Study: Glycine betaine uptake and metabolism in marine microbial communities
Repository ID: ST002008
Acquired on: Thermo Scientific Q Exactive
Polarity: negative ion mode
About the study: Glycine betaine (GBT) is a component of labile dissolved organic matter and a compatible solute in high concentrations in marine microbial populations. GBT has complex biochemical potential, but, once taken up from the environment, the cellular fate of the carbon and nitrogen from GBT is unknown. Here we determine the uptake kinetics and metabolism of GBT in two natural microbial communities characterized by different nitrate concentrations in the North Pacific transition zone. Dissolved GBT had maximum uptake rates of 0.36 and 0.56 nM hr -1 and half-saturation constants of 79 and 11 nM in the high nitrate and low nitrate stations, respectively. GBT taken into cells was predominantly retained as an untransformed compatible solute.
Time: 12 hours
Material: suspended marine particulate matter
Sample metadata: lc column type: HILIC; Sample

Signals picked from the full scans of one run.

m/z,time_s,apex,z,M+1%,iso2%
108.0555,1119,2.8e5,-,-,-
123.0188,1119,2.8e5,-,-,-
191.0932,1119,2.8e5,-,-,-
174.0665,1119,2.7e5,-,-,-
119.0603,1119,2.7e5,-,-,-
165.0773,1119,2.6e5,-,-,-
147.0301,1119,2.5e5,-,-,-
98.0347,1119,2.4e5,-,-,-
213.0890,1119,2.4e5,-,-,-
158.0463,1119,2.3e5,-,-,-
204.0885,1119,2.3e5,-,-,-
205.0726,1119,2.2e5,-,-,-
156.0559,1119,2.1e5,-,-,-
179.0566,1119,2.1e5,-,-,-
203.0932,1119,2.1e5,-,-,-
161.0823,1119,2.1e5,-,-,-
174.0777,1119,2.1e5,-,-,-
200.0935,1119,2.1e5,-,-,-
200.0570,1119,2.1e5,-,-,-
229.0841,1119,2.0e5,-,-,-
155.0354,1119,1.9e5,-,-,-
84.0272,1119,1.8e5,-,-,-
199.0619,1119,1.7e5,-,-,-
230.1043,1119,1.6e5,-,-,-
137.0457,1119,1.6e5,-,-,-
170.0464,1119,1.6e5,-,-,-
157.0114,1119,1.6e5,-,-,-
110.0235,1119,1.5e5,-,-,-
211.0732,1119,1.4e5,-,-,-
237.0891,1119,1.4e5,-,-,-
154.0611,1119,1.3e5,-,-,-
158.0714,1119,1.2e5,-,-,-
185.0462,1119,9.6e4,-,-,-
246.9297,1120,1.8e5,-,-,-
222.9144,1120,1.3e5,-,-,-
141.0005,1120,9.4e4,-,-,-
72.9918,1122,2.0e5,-,-,-
241.0841,1122,1.5e5,-,-,-
115.0137,1122,1.3e5,-,-,-
165.0184,1122,1.1e5,-,-,-
227.8296,1123,2.0e5,-,-,-
171.1382,1123,1.8e5,-,-,-
256.9108,1123,1.5e5,-,-,-
60.8694,1124,7.3e5,-,-,-
61.0165,1125,8.8e5,-,-,-
238.9483,1125,2.2e5,-,-,-
61.9983,1125,2.0e5,-,-,-
176.0458,1127,1.5e5,-,-,-
203.0569,1127,1.2e5,-,-,-
190.0728,1128,3.0e5,-,-,-
227.8326,1128,1.9e5,-,-,-
118.0399,1129,9.6e5,-,-,-
196.0621,1129,1.9e5,-,-,-
213.0890,1129,1.9e5,-,-,-
204.0886,1129,1.8e5,-,-,-
162.0775,1129,1.8e5,-,-,-
61.0082,1129,1.5e5,-,-,-
60.9741,1130,1.5e5,-,-,-
218.1043,1130,9.7e4,-,-,-
101.0344,1133,1.2e5,-,-,-
272.9242,1136,1.6e5,-,-,-
135.0301,1137,2.1e5,-,-,-
84.0191,1138,3.4e5,-,-,-
61.0268,1138,2.9e5,-,-,-
135.9440,1138,1.5e5,-,-,-
80.0104,1138,1.1e5,-,-,-
227.8292,1139,2.2e5,-,-,-
67.0289,1140,4.0e5,-,-,-
61.0368,1140,1.5e5,-,-,-
190.9742,1140,1.5e5,-,-,-
214.0802,1141,1.7e5,-,-,-
95.0238,1142,9.9e5,-,-,-
107.0239,1142,8.4e5,-,-,-
110.0347,1142,7.2e5,-,-,-
111.0551,1142,7.0e5,-,-,-
65.9972,1142,6.6e5,-,-,-
123.0552,1142,6.5e5,-,-,-
125.0344,1142,4.9e5,-,-,-
76.9867,1142,4.8e5,-,-,-
111.0188,1142,4.7e5,-,-,-
76.0027,1142,4.6e5,-,-,-
161.0459,1142,4.3e5,-,-,-
137.0345,1142,4.3e5,-,-,-
152.0455,1142,4.1e5,-,-,-
166.0614,1142,3.5e5,-,-,-
116.0242,1142,3.4e5,-,-,-
134.0713,1142,2.9e5,-,-,-
96.0079,1142,2.8e5,-,-,-
151.0616,1142,1.6e5,-,-,-
110.0235,1142,1.5e5,-,-,-
112.0392,1142,1.4e5,-,-,-
243.0999,1142,1.3e5,-,-,-
157.0115,1142,1.1e5,-,-,-
214.9332,1142,9.4e4,-,-,-
304.9205,1142,8.8e4,-,-,-
130.0399,1143,8.6e5,-,-,-
171.0667,1143,7.3e5,-,-,-
175.0617,1143,6.2e5,-,-,-
60.8695,1143,5.3e5,-,-,-
174.0665,1143,2.4e5,-,-,-
191.0931,1143,1.7e5,-,-,-
72.9918,1143,1.3e5,-,-,-
60.9566,1144,3.3e5,-,-,-
174.0776,1144,1.4e5,-,-,-
141.0003,1144,1.2e5,-,-,-
61.0037,1144,5.2e5,-,-,-
89.0132,1144,3.7e5,-,-,-
173.0460,1144,3.3e5,-,-,-
228.0887,1144,2.7e5,-,-,-
135.0553,1144,2.6e5,-,-,-
210.0780,1144,2.3e5,-,-,-
115.0289,1144,1.7e5,-,-,-
230.1043,1144,1.6e5,-,-,-
199.0620,1144,1.3e5,-,-,-
133.9839,1144,1.2e5,-,-,-
105.9347,1144,1.2e5,-,-,-
107.0370,1144,1.2e5,-,-,-
128.0342,1144,1.0e5,-,-,-
61.0089,1145,1.4e5,-,-,-
165.0185,1146,1.2e5,-,-,-
60.9666,1147,1.0e6,-,-,-
61.0166,1147,9.0e5,-,-,-
60.9783,1148,2.3e5,-,-,-
123.9009,1150,1.3e5,-,-,-
157.0510,1151,1.0e6,-,-,-
159.0667,1151,9.3e5,-,-,-
162.0663,1151,7.8e5,-,-,-
189.0773,1151,6.4e5,-,-,-
121.0395,1151,6.4e5,-,-,-
93.0081,1151,6.0e5,-,-,-
177.0773,1151,5.7e5,-,-,-
202.0729,1151,5.4e5,-,-,-
198.0779,1151,5.3e5,-,-,-
146.0349,1151,4.7e5,-,-,-
133.0396,1151,4.5e5,-,-,-
164.0455,1151,3.9e5,-,-,-
94.0285,1151,3.2e5,-,-,-
67.0289,1151,2.7e5,-,-,-
158.0463,1151,2.1e5,-,-,-
101.0343,1151,1.4e5,-,-,-
100.0028,1151,1.4e5,-,-,-
61.0173,1152,6.0e5,-,-,-
148.9609,1152,3.7e5,-,-,-
129.0910,1152,1.5e5,-,-,-
61.0012,1154,7.3e5,-,-,-
337.9060,1154,6.1e5,-,-,-
283.2642,1154,4.6e5,-,-,-
105.9347,1154,1.6e5,-,-,-
135.9441,1154,1.4e5,-,-,-
73.0156,1155,1.5e5,-,-,-
227.8320,1156,1.9e5,-,-,-
134.0712,1157,2.1e5,-,-,-
107.0369,1157,1.5e5,-,-,-
171.1381,1157,1.3e5,-,-,-
128.0341,1157,9.2e4,-,-,-
138.0662,1159,3.4e5,-,-,-
94.0034,1159,1.7e5,-,-,-
96.0555,1159,1.6e5,-,-,-
203.0932,1159,1.3e5,-,-,-
100.0028,1159,1.1e5,-,-,-
129.0299,1159,1.1e5,-,-,-
112.0392,1159,9.6e4,-,-,-
108.0191,1160,5.2e5,-,-,-
139.0502,1160,2.4e5,-,-,-
184.0620,1160,1.8e5,-,-,-
160.0618,1160,1.6e5,-,-,-
205.1592,1160,1.6e5,-,-,-
249.9701,1160,1.6e5,-,-,-
228.0887,1160,1.5e5,-,-,-
110.0234,1160,1.0e5,-,-,-
63.9994,1160,1.4e5,-,-,-
200.0936,1160,9.1e4,-,-,-
132.9832,1162,3.8e5,-,-,-
60.9789,1162,1.9e5,-,-,-
157.0115,1162,1.1e5,-,-,-
60.8694,1163,6.7e5,-,-,-
101.0344,1163,1.2e5,-,-,-
90.0085,1165,8.7e5,-,-,-
159.0666,1165,8.6e5,-,-,-
133.0508,1165,8.3e5,-,-,-
60.9665,1165,7.9e5,-,-,-
162.0664,1165,7.5e5,-,-,-
189.0773,1165,6.5e5,-,-,-
186.0778,1165,6.5e5,-,-,-
187.0618,1165,6.2e5,-,-,-
119.0239,1165,5.9e5,-,-,-
93.0081,1165,5.6e5,-,-,-
173.0460,1165,5.3e5,-,-,-
172.0620,1165,5.0e5,-,-,-
146.0348,1165,4.9e5,-,-,-
116.0243,1165,4.9e5,-,-,-
146.0713,1165,4.8e5,-,-,-
133.0396,1165,4.6e5,-,-,-
205.0725,1165,3.0e5,-,-,-
147.0299,1165,2.2e5,-,-,-
196.0622,1165,2.0e5,-,-,-
161.0824,1165,2.0e5,-,-,-
108.0554,1165,1.7e5,-,-,-
117.0185,1165,1.7e5,-,-,-
146.0237,1166,8.8e4,-,-,-
61.0056,1167,1.6e5,-,-,-
193.0724,1168,1.8e5,-,-,-
72.9918,1168,1.3e5,-,-,-
112.0392,1168,1.0e5,-,-,-
60.8694,1169,7.4e5,-,-,-
227.8288,1169,1.7e5,-,-,-
110.0429,1169,1.7e5,-,-,-
138.0297,1169,1.6e5,-,-,-
76.9867,1169,1.3e5,-,-,-
132.9832,1170,4.1e5,-,-,-
280.9054,1171,2.0e5,-,-,-
96.9686,1171,1.4e5,-,-,-
156.0557,1171,1.2e5,-,-,-
256.9466,1171,1.1e5,-,-,-
245.9137,1172,1.1e5,-,-,-
102.0548,1172,9.2e4,-,-,-
61.0358,1173,3.4e5,-,-,-
61.0367,1173,1.7e5,-,-,-
265.9099,1173,1.4e5,-,-,-
61.0057,1174,1.8e5,-,-,-
272.9243,1174,1.7e5,-,-,-
107.0369,1174,1.4e5,-,-,-
134.9808,1174,1.3e5,-,-,-
253.9025,1175,1.6e5,-,-,-
138.0185,1176,9.9e4,-,-,-
61.0164,1176,8.6e5,-,-,-
164.0456,1176,3.2e5,-,-,-
96.0079,1176,2.6e5,-,-,-
100.0392,1176,2.4e5,-,-,-
174.0664,1176,1.8e5,-,-,-
61.0269,1177,3.1e5,-,-,-
80.0104,1177,1.3e5,-,-,-
72.0078,1179,2.2e5,-,-,-
165.0185,1179,1.2e5,-,-,-
175.0617,1180,7.6e5,-,-,-
95.0238,1180,7.2e5,-,-,-
121.0395,1180,6.8e5,-,-,-
160.0507,1180,4.6e5,-,-,-
161.0459,1180,4.3e5,-,-,-
134.0713,1180,2.2e5,-,-,-
161.0824,1180,1.8e5,-,-,-
225.0890,1180,1.8e5,-,-,-
183.0668,1180,1.7e5,-,-,-
200.0571,1180,1.7e5,-,-,-
164.0820,1180,1.5e5,-,-,-
110.0235,1180,1.4e5,-,-,-
248.9223,1181,1.3e5,-,-,-
60.9667,1182,1.0e6,-,-,-
210.0780,1182,1.8e5,-,-,-
82.0285,1183,1.0e6,-,-,-
163.0616,1183,9.9e5,-,-,-
65.9972,1183,6.4e5,-,-,-
107.0239,1183,6.4e5,-,-,-
110.0347,1183,5.8e5,-,-,-
99.0187,1183,4.8e5,-,-,-
111.0552,1183,4.5e5,-,-,-
97.0395,1183,4.3e5,-,-,-
125.0345,1183,4.3e5,-,-,-
149.0458,1183,3.8e5,-,-,-
137.0345,1183,3.3e5,-,-,-
113.0345,1183,3.1e5,-,-,-
146.0349,1183,3.0e5,-,-,-
94.0035,1183,2.6e5,-,-,-
140.0455,1183,2.5e5,-,-,-
94.0285,1183,2.0e5,-,-,-
108.0555,1183,1.8e5,-,-,-
84.0078,1183,1.8e5,-,-,-
227.8278,1183,1.7e5,-,-,-
203.0932,1183,1.5e5,-,-,-
162.0775,1183,1.4e5,-,-,-
100.0028,1183,1.4e5,-,-,-
151.0616,1183,1.3e5,-,-,-
151.0503,1183,1.2e5,-,-,-
213.0884,1183,1.1e5,-,-,-
135.0664,1183,1.0e5,-,-,-
173.0823,1184,2.4e5,-,-,-
179.0566,1184,1.9e5,-,-,-
156.0558,1184,1.7e5,-,-,-
135.0302,1184,1.6e5,-,-,-
204.0886,1184,1.5e5,-,-,-
255.0999,1184,1.2e5,-,-,-
61.0093,1185,1.4e5,-,-,-
146.0543,1186,1.4e5,-,-,-
60.9829,1187,1.0e6,-,-,-
188.0570,1187,1.8e5,-,-,-
91.0208,1190,2.0e5,-,-,-
101.0232,1190,1.4e5,-,-,-
105.9347,1192,1.1e5,-,-,-
134.9808,1192,1.1e5,-,-,-
256.9109,1194,1.6e5,-,-,-
171.1382,1194,1.4e5,-,-,-
138.0185,1194,1.1e5,-,-,-
108.0191,1195,7.6e5,-,-,-
76.9867,1195,2.8e5,-,-,-
138.0298,1195,2.7e5,-,-,-
94.0034,1195,2.4e5,-,-,-
178.0615,1195,1.9e5,-,-,-
88.0027,1195,1.9e5,-,-,-
339.9043,1196,1.5e5,-,-,-
206.9519,1197,1.8e5,-,-,-
253.9025,1197,1.4e5,-,-,-
232.9236,1198,1.3e5,-,-,-
225.0889,1198,1.3e5,-,-,-
61.0040,1199,2.2e5,-,-,-
124.0505,1202,5.6e5,-,-,-
191.0568,1202,2.4e5,-,-,-
165.0773,1202,1.5e5,-,-,-
169.0512,1202,8.8e4,-,-,-
227.8303,1203,2.1e5,-,-,-
61.0064,1203,1.8e5,-,-,-
190.9742,1203,1.7e5,-,-,-
60.8694,1204,7.3e5,-,-,-
76.0027,1205,2.9e5,-,-,-
100.0028,1205,1.6e5,-,-,-
228.0887,1205,1.3e5,-,-,-
138.0186,1205,1.2e5,-,-,-
104.0242,1205,1.2e5,-,-,-
214.9334,1205,1.0e5,-,-,-
256.9464,1205,7.9e4,-,-,-
105.9347,1207,1.4e5,-,-,-
171.1381,1207,1.4e5,-,-,-
272.9241,1208,1.7e5,-,-,-
89.0231,1208,1.1e5,-,-,-
61.1145,1209,8.1e5,-,-,-
60.8695,1209,7.8e5,-,-,-
61.0270,1209,3.7e5,-,-,-
61.0092,1209,1.4e5,-,-,-
134.9808,1209,1.1e5,-,-,-
96.9685,1210,1.4e5,-,-,-
108.0555,1210,1.4e5,-,-,-
133.0590,1210,1.2e5,-,-,-
142.0400,1210,1.1e5,-,-,-
108.0191,1211,7.0e5,-,-,-
90.0085,1211,5.0e5,-,-,-
123.0188,1211,2.3e5,-,-,-
140.0455,1211,2.1e5,-,-,-
179.0565,1211,1.8e5,-,-,-
164.0819,1211,1.6e5,-,-,-
113.0344,1211,1.5e5,-,-,-
193.0724,1211,1.5e5,-,-,-
123.9009,1211,1.5e5,-,-,-
101.0344,1211,1.5e5,-,-,-
61.0060,1211,1.4e5,-,-,-
119.0603,1211,1.3e5,-,-,-
75.9933,1212,3.1e5,-,-,-
286.8883,1212,1.1e5,-,-,-
265.9101,1213,1.7e5,-,-,-
94.0285,1213,1.7e5,-,-,-
222.9145,1213,1.4e5,-,-,-
184.0621,1213,1.2e5,-,-,-
127.0501,1216,1.4e5,-,-,-
205.0725,1216,1.1e5,-,-,-
129.0909,1216,1.1e5,-,-,-
60.9568,1218,2.9e5,-,-,-
76.0027,1218,2.4e5,-,-,-
69.0081,1219,3.3e5,-,-,-
76.9867,1219,2.5e5,-,-,-
150.0298,1219,2.2e5,-,-,-
94.0034,1219,2.1e5,-,-,-
98.0347,1219,2.0e5,-,-,-
61.9982,1219,1.8e5,-,-,-
134.0713,1219,1.4e5,-,-,-
96.0555,1219,1.3e5,-,-,-
139.0502,1219,1.3e5,-,-,-
178.0614,1219,1.2e5,-,-,-
253.9023,1220,1.5e5,-,-,-
133.9839,1221,1.2e5,-,-,-
90.0085,1223,7.4e5,-,-,-
130.0399,1223,7.0e5,-,-,-
93.0081,1223,4.2e5,-,-,-
120.0191,1223,1.7e5,-,-,-
185.0825,1223,1.6e5,-,-,-
200.0935,1223,1.0e5,-,-,-
245.9136,1224,1.3e5,-,-,-
132.9831,1225,3.2e5,-,-,-
61.0057,1225,1.3e5,-,-,-
60.9734,1226,1.8e5,-,-,-
61.0104,1226,1.7e5,-,-,-
160.0619,1227,1.1e5,-,-,-
61.0023,1228,6.2e5,-,-,-
63.9994,1228,1.2e5,-,-,-
339.9040,1228,1.1e5,-,-,-
172.9760,1230,2.6e5,-,-,-
138.0186,1230,1.2e5,-,-,-
123.9009,1230,1.2e5,-,-,-
138.0297,1230,1.1e5,-,-,-
61.0270,1231,3.2e5,-,-,-
141.0004,1231,1.3e5,-,-,-
101.0232,1232,9.9e4,-,-,-
72.9919,1232,9.9e4,-,-,-
61.0164,1233,9.5e5,-,-,-
73.0282,1233,2.4e5,-,-,-
94.9918,1233,2.4e5,-,-,-
96.9685,1233,1.4e5,-,-,-
80.0104,1233,1.2e5,-,-,-
61.0173,1234,8.2e5,-,-,-
191.0568,1235,1.3e5,-,-,-
256.9465,1236,1.3e5,-,-,-
227.8300,1237,1.9e5,-,-,-
105.9347,1237,1.6e5,-,-,-
